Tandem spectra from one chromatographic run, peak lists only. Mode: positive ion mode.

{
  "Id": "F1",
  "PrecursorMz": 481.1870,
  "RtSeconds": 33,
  "moz": [113.0654, 118.0876, 126.0677, 130.0893, 136.0792, 144.0633, 152.0558, 156.0768, 175.0865, 199.1081, 217.9921, 227.7944, 240.9921, 246.1277, 261.0816, 262.0909, 272.1203, 275.0554, 290.1873, 303.0551, 307.0708, 329.9760, 333.1439, 346.1404, 362.0237, 375.1358, 411.1410, 421.1902, 463.1762, 465.0205, 465.1520, 471.1867, 478.2108, 478.2429, 479.1931, 481.1915],
  "rel_int": [40, 51, 48, 51, 46, 42, 42, 45, 42, 53, 56, 46, 53, 48, 42, 48, 46, 51, 46, 43, 71, 46, 46, 46, 45, 43, 56, 58, 87, 56, 80, 55, 56, 43, 55, 999]
}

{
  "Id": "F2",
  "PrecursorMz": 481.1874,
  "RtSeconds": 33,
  "moz": [95.0493, 159.0729, 170.9967, 173.0936, 198.1262, 199.0948, 205.0826, 219.1324, 223.0268, 223.0688, 229.1062, 231.0956, 251.0447, 261.0979, 272.1283, 299.0658, 300.1030, 305.0884, 309.0699, 318.1066, 330.0899, 348.1883, 382.1012, 397.8362, 416.1479, 418.1699, 419.1087, 424.1222, 425.2424, 427.1761, 437.1704, 460.1698, 463.1853, 464.0970, 479.2563, 481.1864],
  "rel_int": [48, 101, 78, 45, 45, 57, 46, 52, 48, 73, 63, 48, 58, 76, 39, 42, 40, 49, 42, 51, 48, 43, 55, 83, 40, 49, 58, 48, 58, 49, 45, 42, 95, 40, 60, 999]
}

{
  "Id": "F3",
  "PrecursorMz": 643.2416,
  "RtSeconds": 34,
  "moz": [86.0321, 98.0327, 117.0560, 137.0458, 185.0774, 205.1091, 221.1052, 233.1077, 240.0528, 251.1524, 279.1128, 300.2034, 313.0945, 331.1165, 342.0096, 347.1916, 363.1197, 374.0225, 388.0443, 389.2551, 393.1356, 397.1619, 397.2100, 406.1457, 417.2421, 423.1585, 441.0921, 456.1290, 465.1730, 523.2051, 537.1431, 545.0529, 559.2610, 562.6337, 625.2075, 643.2451],
  "rel_int": [75, 64, 77, 67, 58, 56, 109, 58, 73, 83, 62, 62, 58, 77, 64, 56, 70, 54, 62, 67, 66, 153, 54, 64, 54, 123, 62, 56, 54, 66, 64, 77, 75, 54, 54, 999]
}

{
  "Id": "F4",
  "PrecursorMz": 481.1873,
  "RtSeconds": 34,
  "moz": [140.0320, 147.1265, 150.0007, 150.0611, 154.0404, 158.2048, 178.0630, 192.8848, 195.0794, 197.0112, 204.1365, 207.0813, 229.0476, 251.0847, 261.0880, 272.0519, 282.8117, 285.0013, 296.1185, 298.0784, 303.0135, 325.0599, 331.1166, 350.1353, 360.0876, 361.0723, 370.0621, 381.0779, 420.1011, 421.1660, 468.9570, 470.9998, 471.1801, 478.2305, 479.1862, 481.1913],
  "rel_int": [30, 42, 25, 27, 25, 37, 31, 23, 26, 23, 24, 28, 38, 27, 109, 36, 27, 24, 25, 27, 37, 26, 28, 37, 27, 28, 40, 25, 27, 31, 30, 27, 31, 38, 33, 999]
}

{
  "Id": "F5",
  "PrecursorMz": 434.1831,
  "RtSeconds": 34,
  "moz": [113.0777, 126.0523, 127.0550, 127.0874, 138.0562, 159.0598, 169.0983, 193.0496, 193.8474, 201.0694, 227.1678, 240.1689, 244.0902, 249.1142, 257.2021, 272.1094, 272.1443, 289.1748, 292.1101, 306.1321, 323.1516, 328.0630, 347.1669, 349.1342, 357.1601, 363.1153, 374.1627, 375.1640, 389.0729, 392.1812, 393.1926, 405.0277, 416.1798, 417.1756, 432.1785, 434.1891],
  "rel_int": [17, 17, 18, 60, 26, 27, 62, 23, 20, 78, 19, 19, 21, 19, 24, 27, 24, 18, 18, 46, 69, 18, 27, 24, 20, 22, 29, 44, 21, 105, 32, 23, 55, 28, 20, 999]
}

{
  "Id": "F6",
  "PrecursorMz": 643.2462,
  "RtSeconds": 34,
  "moz": [87.0419, 99.0433, 137.0492, 143.0704, 186.9707, 203.0978, 221.1174, 223.0985, 245.0220, 250.0970, 250.1331, 256.1215, 275.0702, 278.1100, 293.0337, 299.0779, 333.0153, 333.0537, 363.1278, 393.0784, 405.1492, 424.1474, 425.1569, 463.1751, 470.1547, 511.1246, 512.1135, 519.9837, 550.0732, 554.5988, 559.7151, 561.1060, 606.7001, 640.2370, 641.2670, 643.2434],
  "rel_int": [50, 40, 43, 40, 40, 62, 46, 43, 55, 41, 50, 38, 41, 58, 44, 56, 50, 37, 47, 41, 72, 49, 43, 40, 49, 77, 43, 41, 37, 56, 44, 68, 64, 115, 80, 999]
}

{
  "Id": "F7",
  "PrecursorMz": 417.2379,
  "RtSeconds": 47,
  "moz": [85.0501, 102.0536, 129.1027, 143.0673, 147.1100, 155.0895, 169.1294, 171.0406, 186.0860, 189.1217, 197.0553, 223.0847, 229.1375, 231.1161, 236.1433, 239.1631, 240.1327, 246.1898, 254.1021, 258.1407, 259.0855, 262.0457, 263.1390, 268.1264, 273.1376, 276.0099, 295.2173, 323.0670, 347.0499, 373.1675, 377.0172, 396.1403, 399.2468, 401.2223, 415.1384, 417.2346],
  "rel_int": [95, 168, 88, 90, 123, 88, 103, 88, 118, 160, 88, 123, 83, 103, 85, 80, 200, 108, 73, 100, 85, 75, 83, 65, 118, 83, 65, 73, 75, 85, 73, 75, 73, 80, 113, 999]
}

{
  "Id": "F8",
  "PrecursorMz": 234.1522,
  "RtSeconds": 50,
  "moz": [75.0618, 84.0405, 86.0965, 96.0008, 101.0729, 114.1250, 115.9634, 125.1083, 126.1118, 129.0940, 130.0857, 132.1031, 133.1037, 136.0610, 143.1229, 149.0666, 169.1226, 170.1166, 172.1016, 177.0531, 182.0864, 187.1452, 197.1261, 207.0508, 209.1043, 215.1353, 216.0852, 216.1433, 226.0287, 232.0592, 234.1490],
  "rel_int": [61, 39, 999, 86, 63, 74, 49, 74, 61, 51, 53, 712, 110, 47, 74, 49, 43, 53, 57, 49, 82, 514, 92, 51, 59, 309, 68, 70, 61, 47, 244]
}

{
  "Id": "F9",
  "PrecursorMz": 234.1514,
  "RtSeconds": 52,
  "moz": [75.0626, 85.0313, 86.0971, 87.0994, 101.0724, 113.1096, 120.0132, 120.0757, 126.1251, 132.1022, 133.0371, 133.1107, 138.0722, 142.1254, 143.1144, 169.1356, 170.1568, 172.0432, 172.0957, 175.1068, 176.9762, 187.1441, 188.1491, 199.0304, 205.0616, 212.1080, 214.0609, 215.0050, 215.1388, 227.0264, 231.9168, 234.1537],
  "rel_int": [62, 53, 362, 134, 58, 83, 74, 58, 53, 700, 69, 62, 92, 76, 108, 117, 71, 67, 62, 69, 81, 999, 81, 81, 76, 92, 67, 62, 626, 76, 55, 196]
}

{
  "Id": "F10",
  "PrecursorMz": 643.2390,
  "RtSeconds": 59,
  "moz": [129.0753, 143.0697, 143.1189, 157.0149, 175.1212, 183.0819, 188.0233, 191.1376, 201.0493, 201.0829, 210.0646, 217.0432, 232.0521, 261.1355, 262.1353, 330.1131, 335.0255, 342.1308, 358.1425, 377.0732, 378.1008, 383.1729, 385.1385, 435.1516, 436.9047, 443.5337, 463.1744, 482.1537, 524.1923, 540.1547, 551.2292, 582.0170, 625.2415, 640.2203, 640.2866, 643.2389],
  "rel_int": [75, 69, 73, 49, 49, 63, 85, 91, 49, 93, 67, 55, 45, 57, 45, 134, 51, 55, 71, 53, 55, 47, 49, 53, 51, 71, 181, 65, 73, 45, 95, 45, 45, 53, 47, 999]
}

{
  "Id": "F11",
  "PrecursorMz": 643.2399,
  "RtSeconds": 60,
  "moz": [120.0742, 132.1013, 168.0539, 169.1067, 173.0226, 192.0632, 203.0769, 212.9164, 231.0716, 257.1217, 264.1677, 280.9761, 281.1431, 299.0999, 308.0919, 311.1917, 312.8596, 319.0849, 321.1648, 326.0907, 330.1097, 335.0904, 347.1993, 399.9845, 449.0867, 463.1599, 463.1956, 464.1513, 464.1847, 505.0641, 517.0443, 542.6521, 544.9926, 582.6140, 622.0058, 643.2426],
  "rel_int": [49, 45, 59, 68, 36, 45, 51, 61, 43, 36, 40, 48, 68, 41, 38, 49, 46, 40, 41, 49, 117, 43, 43, 59, 49, 53, 81, 36, 53, 41, 49, 56, 43, 43, 36, 999]
}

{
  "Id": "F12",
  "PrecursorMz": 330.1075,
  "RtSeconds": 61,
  "moz": [84.0469, 86.0976, 90.0604, 150.0564, 157.1275, 159.0482, 160.0399, 161.0165, 175.0413, 177.0612, 182.1301, 185.0901, 186.1249, 197.1292, 201.0028, 203.1400, 209.0518, 215.1401, 217.0584, 220.0612, 222.1642, 231.0740, 233.7837, 235.0562, 240.0751, 241.0834, 255.0882, 260.1985, 269.1002, 295.0461, 295.1233, 311.1367, 311.2377, 321.1021, 322.1719, 330.1093],
  "rel_int": [144, 144, 85, 83, 67, 118, 134, 83, 93, 115, 72, 139, 166, 393, 75, 112, 77, 222, 150, 72, 88, 75, 96, 131, 414, 96, 72, 93, 77, 80, 75, 75, 85, 224, 80, 999]
}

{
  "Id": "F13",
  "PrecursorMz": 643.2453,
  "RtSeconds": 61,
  "moz": [191.1817, 240.0792, 260.1599, 271.0370, 329.0703, 330.0999, 330.1376, 349.1031, 350.1274, 360.2384, 368.1899, 371.1033, 389.9773, 423.1492, 431.1552, 439.5106, 447.9636, 458.1800, 463.1854, 463.4539, 464.1670, 465.1849, 467.0775, 485.1395, 486.0907, 490.2017, 512.5417, 541.2266, 550.6675, 559.6280, 583.2224, 588.0897, 612.2258, 623.1539, 641.2734, 643.2377],
  "rel_int": [46, 73, 54, 54, 49, 40, 41, 71, 45, 56, 41, 54, 51, 58, 68, 48, 43, 58, 173, 43, 40, 71, 58, 46, 43, 43, 53, 43, 45, 49, 40, 53, 45, 48, 53, 999]
}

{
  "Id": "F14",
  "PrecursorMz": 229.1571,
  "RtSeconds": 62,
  "moz": [109.0708, 117.0768, 129.1027, 130.0864, 135.9454, 136.0660, 137.9337, 164.0614, 166.0932, 183.0333, 185.0058, 202.2202, 229.1544],
  "rel_int": [89, 62, 150, 134, 83, 97, 56, 124, 62, 99, 75, 46, 999]
}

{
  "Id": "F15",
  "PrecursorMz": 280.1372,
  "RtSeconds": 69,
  "moz": [84.0763, 85.0660, 86.0955, 89.0415, 91.0539, 96.0450, 97.0311, 108.0492, 113.0520, 116.0710, 117.0720, 118.0826, 119.0478, 120.0797, 121.0619, 122.0651, 130.0794, 136.0742, 137.0775, 147.0404, 149.0215, 150.0803, 175.1181, 182.0762, 200.1249, 233.1274, 234.1061, 235.1471, 237.1128, 243.0884, 246.1488, 248.1322, 252.0945, 256.0069, 262.1092, 280.1391],
  "rel_int": [31, 19, 19, 29, 40, 22, 23, 25, 23, 844, 63, 20, 45, 45, 37, 19, 24, 999, 42, 50, 24, 41, 24, 20, 30, 24, 33, 25, 32, 21, 23, 22, 31, 22, 62, 158]
}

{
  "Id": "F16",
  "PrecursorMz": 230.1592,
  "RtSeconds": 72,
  "moz": [86.0639, 86.0964, 114.0586, 116.0691, 126.0914, 129.1051, 130.0808, 159.0393, 170.0793, 172.9578, 183.1563, 185.1662, 196.1218, 201.0178, 201.1159, 203.0274, 213.1173, 216.0448, 217.0372, 220.0919],
  "rel_int": [27, 999, 25, 21, 31, 24, 23, 28, 18, 22, 30, 113, 33, 25, 22, 35, 19, 16, 44, 24]
}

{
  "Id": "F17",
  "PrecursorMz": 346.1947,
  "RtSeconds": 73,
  "moz": [86.0981, 87.1023, 88.1048, 116.0699, 156.1003, 162.0587, 175.0731, 185.1641, 186.1694, 188.1055, 189.1127, 190.0371, 195.0778, 197.0896, 201.1193, 209.1013, 213.1604, 215.0780, 216.0993, 219.0653, 230.1078, 233.1503, 239.1293, 243.1426, 247.1320, 250.0493, 276.0301, 284.0659, 284.1606, 310.1930, 315.0505, 329.0652, 337.0683, 339.6695, 342.0336, 344.1907],
  "rel_int": [297, 87, 87, 157, 90, 73, 81, 397, 76, 246, 84, 76, 81, 78, 131, 95, 999, 109, 269, 109, 76, 81, 73, 98, 165, 95, 101, 73, 76, 84, 92, 76, 84, 134, 92, 148]
}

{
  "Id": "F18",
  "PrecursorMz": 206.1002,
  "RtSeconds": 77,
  "moz": [113.9667, 115.0557, 118.0654, 120.0088, 128.0538, 130.0661, 132.0825, 134.0449, 142.0736, 143.0739, 144.0815, 145.0833, 146.0603, 147.9761, 149.1355, 155.0602, 159.0906, 170.0409, 170.0632, 171.0629, 188.0341, 188.0708, 189.0719, 190.0884],
  "rel_int": [36, 57, 200, 24, 32, 33, 121, 28, 32, 85, 201, 26, 674, 16, 32, 27, 106, 41, 114, 28, 30, 999, 80, 21]
}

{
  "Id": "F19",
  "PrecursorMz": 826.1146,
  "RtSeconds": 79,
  "moz": [117.0698, 125.9940, 147.0605, 188.0718, 195.9648, 201.9699, 203.0639, 203.1406, 205.0968, 206.1007, 227.0740, 246.1045, 249.0827, 269.9934, 334.1563, 411.9936, 423.1610, 431.1481, 459.8275, 463.1948, 477.5452, 477.9842, 494.1812, 521.2080, 558.0092, 573.1617, 593.7388, 613.7491, 622.0323, 623.0134, 623.0577, 626.9696, 643.1927, 655.1557, 739.9788, 748.5193],
  "rel_int": [38, 39, 47, 199, 35, 35, 48, 34, 200, 68, 42, 33, 47, 33, 69, 37, 49, 37, 34, 52, 38, 69, 43, 60, 83, 40, 34, 37, 999, 71, 37, 37, 39, 38, 35, 39]
}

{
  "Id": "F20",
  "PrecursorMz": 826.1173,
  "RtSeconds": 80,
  "moz": [188.0703, 203.1356, 204.9737, 205.0978, 206.1026, 210.0445, 247.9353, 249.0777, 291.9415, 298.9848, 300.9799, 312.9313, 321.1028, 331.9566, 332.9652, 342.0702, 361.0600, 394.9573, 504.1437, 539.0670, 541.0031, 558.0355, 580.5619, 603.4968, 622.0280, 623.0367, 643.2117, 651.0249, 678.0237, 711.8249, 731.6298, 757.4058, 776.6975, 787.2908, 788.5994, 807.8967],
  "rel_int": [203, 38, 62, 330, 128, 31, 35, 29, 49, 30, 45, 35, 27, 42, 39, 35, 37, 45, 32, 25, 34, 32, 31, 47, 999, 163, 34, 25, 25, 30, 27, 29, 35, 29, 36, 33]
}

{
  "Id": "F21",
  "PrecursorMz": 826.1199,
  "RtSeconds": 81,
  "moz": [186.0671, 187.1506, 188.0683, 190.9748, 203.0835, 205.0965, 216.0978, 291.9423, 307.9580, 308.9418, 361.0950, 380.1296, 383.1054, 398.0789, 410.1143, 413.9784, 415.9724, 452.9875, 455.1668, 477.5640, 494.0247, 525.7286, 540.0045, 582.5477, 592.5732, 613.3179, 621.9564, 622.0263, 623.0327, 624.2448, 639.7261, 658.6646, 676.5728, 701.0908, 703.7997, 820.1862],
  "rel_int": [56, 46, 310, 41, 46, 310, 73, 45, 38, 51, 38, 44, 39, 37, 49, 48, 72, 44, 39, 59, 82, 44, 49, 55, 46, 46, 63, 999, 199, 39, 48, 41, 41, 38, 59, 41]
}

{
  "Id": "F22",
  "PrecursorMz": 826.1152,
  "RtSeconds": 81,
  "moz": [118.0628, 159.0925, 182.9750, 182.9967, 188.0702, 190.0789, 205.0987, 206.0983, 214.9286, 280.0848, 295.0648, 316.1366, 322.1971, 331.9525, 333.9496, 376.0186, 398.9657, 440.1030, 446.0612, 456.5398, 456.9815, 466.1705, 476.0167, 477.9832, 539.9987, 558.0198, 564.7798, 586.3907, 600.0707, 618.2065, 621.9730, 622.0284, 623.0334, 624.0322, 642.5653, 643.9926],
  "rel_int": [30, 49, 40, 30, 252, 29, 654, 71, 35, 34, 32, 30, 40, 39, 28, 39, 28, 27, 32, 42, 28, 28, 49, 40, 126, 52, 29, 29, 34, 36, 78, 999, 140, 59, 28, 28]
}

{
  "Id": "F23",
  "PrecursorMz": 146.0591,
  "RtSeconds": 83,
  "moz": [75.0898, 77.8794, 86.0972, 104.0089, 118.0663, 120.0800, 122.0200, 146.0598],
  "rel_int": [65, 102, 115, 73, 309, 73, 120, 999]
}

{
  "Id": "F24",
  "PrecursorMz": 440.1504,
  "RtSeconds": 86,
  "moz": [97.0281, 136.0586, 136.8820, 137.0187, 147.0493, 152.0572, 155.0502, 166.0544, 176.0561, 177.0535, 180.1550, 205.1043, 206.0529, 211.2437, 220.0761, 221.0314, 227.2007, 247.0398, 249.0583, 258.0815, 269.0955, 270.1414, 271.0248, 281.0678, 294.1662, 295.0529, 330.0884, 335.0960, 379.2008, 413.1453, 422.1278, 426.0604, 426.3299, 431.1617, 438.1802, 440.1536],
  "rel_int": [84, 81, 134, 93, 90, 84, 90, 90, 84, 78, 96, 118, 87, 103, 78, 81, 81, 81, 103, 112, 93, 78, 103, 87, 87, 75, 81, 93, 81, 81, 103, 109, 78, 90, 106, 999]
}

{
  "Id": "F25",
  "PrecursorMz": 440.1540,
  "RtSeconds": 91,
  "moz": [75.0232, 85.0314, 127.0392, 144.0747, 156.0823, 159.0808, 166.0873, 203.0877, 205.0904, 216.1034, 219.9882, 220.0581, 221.0965, 232.0627, 239.0246, 240.0795, 247.0419, 253.1482, 259.0471, 272.0565, 284.9443, 290.9551, 301.0939, 303.1214, 319.0969, 324.8009, 325.7906, 330.1194, 337.0815, 350.1374, 387.2304, 411.9103, 417.2592, 422.1766, 437.2122, 440.1580],
  "rel_int": [70, 124, 81, 99, 62, 70, 62, 62, 51, 72, 67, 75, 89, 99, 70, 196, 51, 64, 113, 59, 91, 70, 75, 91, 70, 105, 51, 78, 51, 115, 59, 59, 59, 62, 54, 999]
}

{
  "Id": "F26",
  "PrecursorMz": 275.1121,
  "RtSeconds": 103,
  "moz": [86.1013, 87.1007, 103.0521, 115.0842, 116.0680, 120.0764, 126.0568, 129.1024, 130.1040, 132.1007, 135.0455, 143.0847, 153.0656, 157.1000, 159.0749, 161.0612, 166.0883, 170.0585, 187.1127, 195.0921, 201.1273, 206.9832, 234.1268, 234.9411, 236.0829, 236.9734, 242.1457, 249.0150, 257.0387, 258.1211, 261.1243, 273.1265, 275.1082],
  "rel_int": [86, 63, 105, 66, 77, 75, 77, 77, 94, 47, 55, 108, 75, 50, 91, 52, 97, 63, 58, 110, 108, 105, 75, 44, 80, 58, 99, 94, 72, 55, 88, 66, 999]
}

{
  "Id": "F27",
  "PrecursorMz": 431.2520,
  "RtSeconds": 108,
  "moz": [112.0493, 121.0635, 127.0426, 128.1087, 143.1145, 147.1100, 157.0830, 169.1356, 173.1299, 175.0676, 181.0574, 189.0875, 196.0435, 231.0569, 232.0556, 240.1336, 243.1315, 246.1496, 247.1295, 255.0721, 261.1048, 261.1528, 277.1573, 285.0771, 285.1523, 290.9989, 301.1547, 313.1799, 354.7712, 382.9994, 384.1523, 396.1826, 401.2302, 414.2362, 429.1877, 431.2497],
  "rel_int": [60, 58, 64, 53, 62, 129, 77, 58, 84, 84, 66, 75, 82, 69, 69, 55, 77, 95, 58, 60, 69, 62, 69, 84, 73, 62, 55, 102, 106, 58, 71, 60, 66, 113, 86, 999]
}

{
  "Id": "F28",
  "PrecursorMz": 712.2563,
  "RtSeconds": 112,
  "moz": [86.0971, 124.0735, 139.0562, 141.0542, 143.0692, 145.0498, 179.2160, 180.9291, 189.0074, 211.0509, 218.0458, 238.1293, 240.0808, 241.8718, 249.0853, 252.1697, 277.0589, 312.1078, 319.0714, 321.1050, 337.0746, 351.1184, 356.8079, 359.4131, 379.1038, 391.0891, 402.1264, 423.1912, 431.1575, 512.1761, 513.6796, 521.1837, 622.2131, 673.5009, 703.7489, 712.2569],
  "rel_int": [74, 88, 122, 74, 311, 82, 102, 141, 85, 102, 93, 122, 201, 96, 91, 91, 85, 99, 153, 192, 96, 93, 82, 91, 76, 88, 108, 88, 113, 79, 79, 207, 164, 93, 76, 999]
}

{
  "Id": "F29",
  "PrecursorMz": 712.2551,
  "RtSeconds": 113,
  "moz": [97.0262, 109.0258, 143.0720, 144.0719, 203.0910, 208.0273, 213.0486, 221.1045, 225.0824, 229.0630, 243.0829, 245.0623, 257.0553, 270.0816, 292.0754, 321.1005, 337.1032, 399.4284, 431.1513, 437.0989, 440.6729, 466.5680, 480.1383, 483.1528, 496.1263, 512.1744, 538.2485, 572.1717, 576.1020, 584.3530, 585.2070, 597.2245, 605.1248, 709.3098, 710.2935, 712.2563],
  "rel_int": [100, 90, 84, 98, 263, 76, 87, 87, 117, 92, 81, 98, 84, 92, 100, 413, 76, 81, 182, 95, 81, 79, 81, 87, 92, 250, 114, 81, 171, 114, 79, 76, 103, 87, 103, 999]
}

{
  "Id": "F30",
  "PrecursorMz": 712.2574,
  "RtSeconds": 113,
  "moz": [127.0793, 128.0474, 143.0698, 173.0094, 174.9971, 185.0784, 195.0550, 201.0158, 220.0640, 259.0465, 301.0720, 312.0887, 319.0803, 321.1068, 331.0671, 402.1198, 411.1361, 416.1834, 421.1120, 427.1118, 431.1520, 446.1301, 458.2009, 482.1302, 509.5110, 513.1634, 513.6712, 521.1819, 527.6455, 539.1685, 561.6697, 566.7012, 634.7335, 684.2338, 701.2017, 712.2547],
  "rel_int": [110, 124, 347, 100, 106, 127, 113, 103, 100, 165, 124, 110, 120, 371, 117, 137, 433, 103, 106, 106, 330, 96, 113, 106, 134, 103, 134, 151, 168, 151, 134, 100, 117, 103, 134, 999]
}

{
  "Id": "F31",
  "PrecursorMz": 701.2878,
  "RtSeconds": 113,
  "moz": [85.0332, 113.0590, 143.0722, 144.0729, 155.0771, 162.0270, 198.0975, 203.0909, 221.1015, 243.0726, 252.1101, 262.1415, 267.1372, 274.8936, 282.0716, 304.0875, 340.9972, 345.1763, 362.1351, 373.1322, 386.1342, 394.1421, 405.1416, 423.1858, 480.1871, 496.0979, 497.6617, 521.2297, 538.6429, 542.1874, 641.2650, 642.2684, 644.0292, 698.7763, 699.2557, 701.2859],
  "rel_int": [40, 34, 100, 61, 56, 34, 47, 59, 35, 35, 36, 34, 34, 45, 34, 35, 35, 41, 46, 41, 42, 35, 55, 34, 54, 59, 39, 75, 35, 41, 35, 41, 46, 36, 54, 999]
}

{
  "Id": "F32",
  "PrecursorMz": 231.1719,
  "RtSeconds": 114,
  "moz": [86.0951, 87.1011, 116.0328, 116.0681, 117.0746, 118.0769, 120.0756, 127.0354, 128.0419, 129.1738, 130.1048, 132.0837, 132.1009, 142.0694, 142.1243, 147.0628, 151.1010, 152.0025, 175.1147, 183.0780, 185.1662, 186.1645, 189.1261, 193.1310, 196.1107, 196.1411, 202.1636, 213.0611, 213.1671, 214.1110, 214.2011, 228.0791, 229.1532, 231.1684],
  "rel_int": [299, 191, 24, 210, 257, 33, 31, 25, 30, 29, 27, 25, 33, 34, 30, 30, 29, 23, 42, 29, 55, 27, 26, 37, 38, 29, 26, 25, 51, 24, 27, 25, 33, 999]
}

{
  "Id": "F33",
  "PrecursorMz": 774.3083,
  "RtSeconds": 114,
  "moz": [85.0291, 97.0275, 113.0592, 127.0443, 143.0714, 144.0780, 145.0535, 153.0603, 156.0986, 163.0591, 173.0809, 185.0838, 186.0838, 203.0906, 221.1036, 222.1044, 225.0838, 235.0454, 271.1015, 276.1185, 291.0505, 306.0393, 325.1156, 326.1105, 383.1580, 384.1584, 405.0609, 517.1044, 545.2332, 594.1527, 602.6007, 603.2497, 613.0716, 631.2185, 633.8082, 742.2363],
  "rel_int": [95, 259, 126, 109, 999, 135, 93, 66, 77, 164, 93, 184, 162, 494, 483, 95, 73, 62, 71, 62, 62, 89, 80, 77, 350, 69, 75, 69, 95, 73, 93, 190, 106, 66, 135, 62]
}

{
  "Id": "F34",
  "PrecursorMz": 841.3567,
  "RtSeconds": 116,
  "moz": [81.0686, 98.0353, 143.0703, 144.0747, 157.0865, 161.0775, 167.0711, 169.0900, 179.0905, 183.0875, 185.0809, 186.0800, 203.0930, 205.1007, 221.1020, 222.1067, 243.1206, 261.1317, 279.1445, 280.1428, 309.1232, 325.1137, 383.1512, 384.1571, 417.2124, 441.1601, 441.2018, 499.2491, 506.6139, 544.2834, 592.1281, 634.2258, 771.2712, 793.2889, 822.3179, 838.2891],
  "rel_int": [66, 61, 999, 112, 57, 125, 71, 57, 164, 68, 301, 66, 503, 64, 674, 148, 91, 269, 931, 291, 78, 109, 185, 96, 61, 68, 351, 87, 57, 61, 93, 59, 61, 61, 62, 80]
}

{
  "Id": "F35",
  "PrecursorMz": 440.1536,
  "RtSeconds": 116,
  "moz": [88.0486, 110.0706, 127.0367, 136.0744, 153.0367, 156.0730, 174.1359, 180.0668, 181.1303, 190.0692, 190.0898, 214.0932, 220.0618, 229.0665, 231.0695, 261.0452, 263.2932, 277.0638, 279.0777, 288.0876, 294.0629, 301.0858, 305.1198, 319.0538, 330.1088, 350.1248, 357.1484, 363.1526, 375.1166, 421.1731, 422.1510, 425.1998, 428.2377, 437.2003, 438.1854, 440.1559],
  "rel_int": [75, 68, 70, 139, 124, 73, 92, 85, 80, 102, 73, 78, 83, 83, 95, 129, 85, 102, 68, 87, 73, 367, 70, 87, 131, 80, 73, 80, 80, 87, 102, 83, 80, 100, 75, 999]
}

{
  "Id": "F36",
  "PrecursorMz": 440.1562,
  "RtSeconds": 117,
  "moz": [83.0450, 86.0992, 103.0562, 120.0818, 136.0742, 137.0810, 143.0744, 145.0335, 152.0572, 162.0053, 170.0221, 175.1153, 177.1039, 184.0504, 203.0881, 217.0341, 229.0689, 244.1375, 249.0816, 250.9823, 269.2990, 294.1717, 301.0876, 307.0941, 310.1721, 313.0407, 323.0840, 325.0897, 330.1182, 334.1989, 341.0746, 349.0917, 359.0702, 394.6950, 420.1767, 440.1545],
  "rel_int": [106, 151, 101, 90, 176, 106, 118, 109, 98, 101, 104, 210, 87, 90, 90, 98, 115, 101, 129, 109, 120, 92, 182, 87, 98, 98, 98, 101, 87, 92, 87, 109, 92, 101, 95, 999]
}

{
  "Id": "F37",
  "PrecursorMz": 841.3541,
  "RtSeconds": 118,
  "moz": [85.0276, 97.0272, 103.0410, 111.0417, 128.0757, 143.0685, 161.0802, 163.0801, 167.0681, 185.0816, 202.0868, 203.0909, 221.1035, 222.0998, 243.1220, 244.1219, 261.1309, 274.0967, 279.1433, 280.1548, 325.1118, 382.2102, 383.1595, 384.1606, 401.1628, 405.1786, 441.1975, 499.2411, 512.1788, 555.0733, 622.0109, 711.2035, 712.7535, 782.2863, 821.5938, 838.3740],
  "rel_int": [156, 213, 62, 52, 49, 999, 420, 54, 101, 209, 45, 503, 706, 63, 151, 77, 111, 48, 533, 104, 128, 70, 285, 87, 80, 46, 94, 125, 48, 51, 113, 58, 83, 52, 56, 46]
}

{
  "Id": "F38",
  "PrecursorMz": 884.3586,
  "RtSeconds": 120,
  "moz": [111.0428, 113.0584, 117.0542, 127.0374, 143.0687, 144.0772, 145.0489, 156.0780, 161.0759, 173.0773, 183.1798, 185.0815, 203.0915, 204.0909, 221.1015, 263.1443, 279.1431, 313.0956, 325.1145, 341.0720, 383.1530, 395.0725, 441.1935, 465.9834, 545.2217, 574.6472, 603.2697, 604.2563, 657.1563, 667.6161, 668.6104, 707.2302, 758.2321, 823.2260, 823.3399, 862.3096],
  "rel_int": [74, 112, 76, 144, 999, 104, 102, 76, 68, 74, 108, 267, 656, 140, 831, 68, 290, 74, 74, 102, 509, 66, 104, 76, 70, 68, 100, 163, 70, 74, 98, 76, 68, 72, 72, 100]
}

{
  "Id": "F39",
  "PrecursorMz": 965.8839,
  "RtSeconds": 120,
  "moz": [85.0274, 99.0436, 113.0611, 117.0559, 127.0399, 141.0544, 143.0688, 145.0487, 146.0522, 149.9016, 156.0609, 163.0613, 193.0631, 203.0904, 204.0954, 221.1033, 279.1405, 280.1505, 325.1246, 330.0849, 338.1806, 364.4093, 375.0365, 383.1609, 387.1101, 432.2081, 539.1769, 545.2094, 550.2089, 567.1939, 585.1852, 670.2531, 707.8934, 766.3047, 947.3269, 961.9500],
  "rel_int": [98, 98, 246, 145, 116, 127, 981, 225, 89, 142, 89, 139, 133, 907, 92, 999, 190, 89, 187, 101, 104, 104, 95, 415, 95, 95, 119, 184, 98, 98, 101, 148, 98, 119, 104, 95]
}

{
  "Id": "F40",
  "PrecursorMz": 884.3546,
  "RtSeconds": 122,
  "moz": [97.0263, 127.0378, 143.0443, 143.0704, 145.0512, 185.0802, 197.0559, 203.0894, 204.0952, 204.8411, 221.1004, 222.1071, 279.1347, 286.0429, 290.0961, 325.1129, 347.1308, 383.1539, 402.1500, 415.1078, 437.0716, 441.1944, 464.0915, 473.2138, 479.1856, 487.1573, 516.2250, 522.7224, 545.1920, 597.2010, 603.2417, 607.1703, 637.0755, 765.2858, 784.3237, 823.3436],
  "rel_int": [174, 147, 64, 993, 135, 228, 70, 999, 242, 75, 881, 83, 72, 74, 70, 147, 60, 393, 70, 58, 72, 256, 68, 64, 66, 89, 81, 72, 132, 58, 62, 70, 64, 75, 66, 83]
}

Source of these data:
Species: Homo sapiens
Acquired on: maXis
Study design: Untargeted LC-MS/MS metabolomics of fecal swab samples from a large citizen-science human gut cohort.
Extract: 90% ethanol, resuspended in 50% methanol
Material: feces
Data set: AmericanGut3K dataset
